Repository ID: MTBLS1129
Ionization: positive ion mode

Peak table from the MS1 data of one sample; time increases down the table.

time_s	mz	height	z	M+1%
61	230.889	2.6e3	-	-
61	300.006	4.6e3	-	-
61	88.021	1.7e4	-	-
61	100.111	1.5e4	-	-
61	318.878	1.4e4	-	-
61	350.834	1.1e4	-	-
61	231.907	1.1e4	-	-
61	151.034	9.9e3	-	-
61	317.053	5.0e3	-	-
61	192.942	4.4e3	-	-
61	101.950	4.4e3	-	-
61	427.999	4.2e3	-	-
61	216.949	3.0e3	-	-
61	334.849	2.8e3	-	-
62	255.945	9.0e3	-	-
62	170.066	2.8e3	-	-
62	385.127	6.1e3	1	22
62	146.975	3.3e3	-	-
63	307.085	1.3e4	2	29
63	130.016	4.2e3	-	-
63	301.075	2.9e3	-	-
63	326.058	4.8e3	-	-
64	255.006	3.3e3	-	-
64	261.901	2.6e3	-	-
64	231.907	5.5e3	-	-
64	239.966	3.5e3	-	-
65	145.001	3.9e3	-	-
65	165.046	7.2e3	-	-
65	185.023	5.9e3	-	-
65	272.936	5.0e3	-	-
65	218.977	4.6e3	-	-
66	126.994	4.8e3	-	-
66	189.006	3.0e3	-	-
67	146.978	3.4e3	-	-
68	220.023	6.0e3	-	-
68	274.965	3.5e3	-	-
68	220.166	3.4e3	-	-
68	231.907	5.6e3	-	-
68	272.933	5.0e3	-	-
68	146.030	2.6e3	-	-
